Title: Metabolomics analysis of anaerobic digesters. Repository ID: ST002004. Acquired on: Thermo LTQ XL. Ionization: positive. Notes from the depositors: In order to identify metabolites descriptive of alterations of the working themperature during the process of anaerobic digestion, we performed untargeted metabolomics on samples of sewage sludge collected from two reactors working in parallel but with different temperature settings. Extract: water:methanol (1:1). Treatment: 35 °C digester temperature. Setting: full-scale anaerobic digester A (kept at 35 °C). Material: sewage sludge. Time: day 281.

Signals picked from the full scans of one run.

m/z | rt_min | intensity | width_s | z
249.205 | 0.65 | 2.7e4 | 5 | -
308.279 | 0.65 | 1.9e4 | 5 | -
291.253 | 0.65 | 1.9e4 | 7 | -
568.565 | 0.65 | 1.3e4 | 6 | -
237.148 | 0.65 | 1.0e4 | 6 | -
480.425 | 0.65 | 9.7e3 | 6 | -
432.237 | 0.67 | 8.2e4 | 5 | -
415.211 | 0.67 | 7.3e4 | 4 | 1
357.311 | 0.67 | 3.2e4 | 4 | -
151.096 | 0.67 | 1.8e4 | 10 | -
233.174 | 0.67 | 1.4e4 | 5 | -
291.216 | 0.67 | 1.1e4 | 4 | -
281.102 | 0.67 | 8.6e3 | 5 | -
114.091 | 0.67 | 8.6e3 | 14 | -
216.159 | 0.68 | 5.8e4 | 5 | 1
394.352 | 0.68 | 4.9e4 | 6 | 1
377.326 | 0.68 | 2.7e4 | 8 | -
445.233 | 0.68 | 2.3e4 | 5 | -
425.135 | 0.68 | 2.0e4 | 5 | -
474.248 | 0.68 | 1.9e4 | 6 | -
235.154 | 0.68 | 1.9e4 | 4 | -
524.451 | 0.68 | 1.6e4 | 6 | 1
209.153 | 0.68 | 1.6e4 | 11 | -
293.196 | 0.68 | 1.2e4 | 5 | -
582.493 | 0.68 | 9.2e3 | 4 | -
368.265 | 0.68 | 9.1e3 | 12 | -
292.905 | 0.68 | 8.2e3 | 20 | -
380.337 | 0.70 | 7.0e4 | 5 | 1
363.310 | 0.70 | 3.7e4 | 5 | -
366.285 | 0.70 | 1.7e4 | 4 | -
319.263 | 0.70 | 1.4e4 | 5 | -
305.268 | 0.70 | 9.2e3 | 8 | -
314.093 | 0.70 | 8.1e3 | 6 | -
64.015 | 0.71 | 3.5e5 | 10 | -
228.195 | 0.71 | 9.2e4 | 5 | 1
258.242 | 0.71 | 6.6e4 | 5 | -
584.559 | 0.71 | 2.0e4 | 6 | -
424.326 | 0.71 | 1.9e4 | 4 | -
570.544 | 0.71 | 1.8e4 | 5 | -
120.055 | 0.71 | 1.6e4 | 4 | -
352.305 | 0.71 | 1.4e4 | 5 | -
335.278 | 0.71 | 1.4e4 | 6 | -
556.528 | 0.71 | 1.2e4 | 5 | -
253.161 | 0.71 | 1.1e4 | 7 | -
235.190 | 0.71 | 9.4e3 | 9 | -
278.117 | 0.71 | 9.1e3 | 6 | -
237.102 | 0.73 | 3.1e4 | 5 | -
142.016 | 0.73 | 1.6e4 | 13 | -
317.247 | 0.73 | 1.6e4 | 10 | -
459.349 | 0.73 | 1.2e4 | 7 | -
221.174 | 0.73 | 1.2e4 | 6 | -
207.159 | 0.74 | 2.0e5 | 4 | 1
224.185 | 0.74 | 3.4e4 | 5 | -
243.170 | 0.74 | 1.9e4 | 4 | -
279.216 | 0.74 | 1.7e4 | 5 | -
482.368 | 0.74 | 1.7e4 | 5 | -
276.195 | 0.74 | 1.6e4 | 4 | -
298.274 | 0.74 | 1.3e4 | 6 | -
397.294 | 0.74 | 1.1e4 | 21 | -
333.206 | 0.74 | 9.6e3 | 6 | -
438.378 | 0.76 | 5.5e4 | 6 | -
231.159 | 0.76 | 4.9e4 | 6 | -
159.043 | 0.76 | 4.6e4 | 10 | -
191.127 | 0.76 | 4.0e4 | 4 | -
249.169 | 0.76 | 3.7e4 | 6 | -
452.394 | 0.76 | 2.9e4 | 9 | 1
83.060 | 0.76 | 2.1e4 | 8 | -
115.075 | 0.76 | 1.7e4 | 6 | -
227.164 | 0.76 | 1.7e4 | 4 | -
540.410 | 0.76 | 1.5e4 | 4 | -
289.200 | 0.76 | 1.5e4 | 9 | -
208.154 | 0.76 | 1.5e4 | 4 | -
266.196 | 0.76 | 1.5e4 | 6 | -
149.022 | 0.76 | 1.4e4 | 5 | -
510.435 | 0.76 | 1.4e4 | 7 | -
568.477 | 0.76 | 1.3e4 | 5 | -
286.119 | 0.76 | 1.1e4 | 5 | -
271.151 | 0.76 | 1.0e4 | 5 | -
173.117 | 0.76 | 8.0e3 | 5 | -
88.075 | 0.77 | 3.2e5 | 7 | -
144.982 | 0.77 | 1.2e5 | 6 | -
424.362 | 0.77 | 1.2e5 | 4 | -
382.280 | 0.77 | 6.0e4 | 5 | 1
324.238 | 0.77 | 5.9e4 | 5 | -
146.980 | 0.77 | 4.6e4 | 9 | -
440.322 | 0.77 | 3.8e4 | 5 | 1
498.362 | 0.77 | 3.8e4 | 6 | -
598.451 | 0.77 | 1.4e4 | 7 | -
225.148 | 0.77 | 1.1e4 | 8 | -
329.193 | 0.77 | 9.8e3 | 5 | -
355.283 | 0.77 | 8.8e3 | 6 | -
482.404 | 0.79 | 5.0e4 | 4 | -
502.373 | 0.79 | 3.7e4 | 3 | 1
286.237 | 0.79 | 2.7e4 | 4 | -
359.258 | 0.79 | 1.9e4 | 4 | -
172.133 | 0.79 | 1.1e4 | 4 | -
193.143 | 0.81 | 2.6e5 | 4 | -
309.227 | 0.81 | 2.1e5 | 5 | -
442.337 | 0.81 | 1.3e5 | 3 | -
500.378 | 0.81 | 1.3e5 | 4 | -
384.295 | 0.81 | 1.1e5 | 4 | -
558.420 | 0.81 | 1.0e5 | 3 | -
295.226 | 0.81 | 9.0e4 | 4 | -
616.462 | 0.81 | 8.7e4 | 3 | -
512.414 | 0.81 | 7.7e4 | 4 | -
468.389 | 0.81 | 6.6e4 | 4 | -
367.269 | 0.81 | 6.6e4 | 4 | -
526.430 | 0.81 | 6.4e4 | 4 | -
288.110 | 0.81 | 6.2e4 | 4 | -
556.441 | 0.81 | 5.6e4 | 3 | -
273.167 | 0.81 | 5.6e4 | 3 | -
287.116 | 0.81 | 5.5e4 | 14 | -
331.209 | 0.81 | 4.8e4 | 4 | -
540.445 | 0.81 | 3.5e4 | 4 | -
499.368 | 0.81 | 2.3e4 | 7 | -
295.190 | 0.81 | 1.4e4 | 5 | -
584.472 | 0.81 | 1.3e4 | 6 | -
105.042 | 0.81 | 9.3e3 | 9 | -
515.243 | 0.82 | 1.1e5 | 3 | -
295.211 | 0.82 | 6.4e4 | 4 | -
600.466 | 0.82 | 5.5e4 | 3 | -
284.222 | 0.82 | 5.3e4 | 4 | -
244.190 | 0.82 | 4.3e4 | 4 | -
324.070 | 0.82 | 4.2e4 | 8 | -
400.290 | 0.82 | 3.7e4 | 4 | -
516.373 | 0.82 | 3.5e4 | 5 | -
614.446 | 0.82 | 3.0e4 | 7 | -
556.405 | 0.82 | 3.0e4 | 7 | -
110.060 | 0.82 | 2.7e4 | 4 | -
672.489 | 0.82 | 2.2e4 | 6 | -
66.149 | 0.82 | 1.8e4 | 4 | -
281.195 | 0.82 | 1.8e4 | 5 | -
471.343 | 0.82 | 1.4e4 | 4 | -
258.242 | 0.83 | 2.6e5 | 4 | 1
300.289 | 0.83 | 2.6e5 | 3 | 1
288.253 | 0.83 | 7.8e4 | 7 | -
326.378 | 0.83 | 6.8e4 | 4 | -
289.162 | 0.83 | 3.5e4 | 4 | -
267.180 | 0.83 | 3.2e4 | 6 | -
268.097 | 0.83 | 2.5e4 | 5 | -
118.086 | 0.83 | 2.2e4 | 14 | -
311.206 | 0.83 | 1.9e4 | 4 | -
342.248 | 0.83 | 1.8e4 | 4 | -
256.264 | 0.83 | 1.7e4 | 3 | -
168.960 | 0.83 | 1.6e4 | 4 | -
194.667 | 0.83 | 1.2e4 | 7 | -
406.202 | 0.85 | 2.5e5 | 4 | 1
304.299 | 0.85 | 1.7e5 | 4 | 1
444.316 | 0.85 | 2.2e4 | 4 | -
114.091 | 0.85 | 2.1e4 | 14 | -
270.315 | 0.85 | 1.7e4 | 4 | -
308.096 | 0.85 | 1.0e4 | 5 | -
242.284 | 0.86 | 3.2e5 | 4 | 1
60.044 | 0.86 | 3.2e5 | 18 | -
101.070 | 0.86 | 3.3e4 | 14 | -
358.367 | 0.88 | 3.2e4 | 6 | -
316.211 | 0.88 | 2.5e4 | 3 | -
344.228 | 0.88 | 1.0e4 | 5 | -
314.217 | 0.88 | 8.8e3 | 12 | -
101.071 | 0.89 | 2.4e4 | 15 | -
124.086 | 0.89 | 2.4e4 | 13 | -
356.352 | 0.89 | 1.8e4 | 6 | -
118.086 | 0.89 | 1.7e4 | 8 | -
123.091 | 0.91 | 1.2e5 | 7 | -
165.109 | 0.91 | 1.9e4 | 11 | -
109.075 | 0.91 | 9.6e3 | 13 | -
330.336 | 0.92 | 2.5e4 | 7 | -
334.295 | 0.92 | 1.5e4 | 7 | -
227.175 | 0.94 | 5.1e4 | 7 | 1
328.321 | 0.94 | 1.7e4 | 6 | -
302.305 | 0.95 | 3.3e4 | 9 | 1
372.346 | 0.97 | 1.2e4 | 13 | -
144.047 | 0.99 | 1.1e4 | 13 | -
83.060 | 1.02 | 5.3e4 | 11 | -
721.054 | 1.02 | 1.3e4 | 27 | -
177.043 | 1.03 | 1.9e5 | 24 | -
114.091 | 1.03 | 1.4e4 | 5 | -
88.075 | 1.06 | 1.3e5 | 61 | -
74.096 | 1.06 | 6.1e4 | 54 | -
237.170 | 1.06 | 9.4e3 | 11 | -
342.044 | 1.08 | 2.5e4 | 87 | -
173.078 | 1.08 | 1.5e4 | 13 | -
122.096 | 1.08 | 8.9e3 | 35 | -
713.067 | 1.09 | 2.4e5 | 100 | -
711.069 | 1.09 | 2.1e5 | 131 | 1
717.061 | 1.09 | 1.0e5 | 102 | -
709.072 | 1.09 | 1.0e5 | 132 | -
338.050 | 1.09 | 7.8e4 | 131 | -
340.047 | 1.09 | 7.3e4 | 87 | -
287.043 | 1.09 | 5.3e4 | 9 | -
283.049 | 1.09 | 3.9e4 | 88 | -
287.116 | 1.09 | 1.6e4 | 26 | -
105.090 | 1.09 | 1.1e4 | 35 | -
194.069 | 1.09 | 9.5e3 | 90 | -
96.921 | 1.09 | 8.4e3 | 5 | -
127.050 | 1.14 | 1.3e4 | 19 | -
199.180 | 1.14 | 8.9e3 | 21 | -
267.180 | 1.15 | 1.4e4 | 23 | -
181.037 | 1.17 | 3.5e4 | 39 | -
306.263 | 1.20 | 2.0e4 | 31 | -
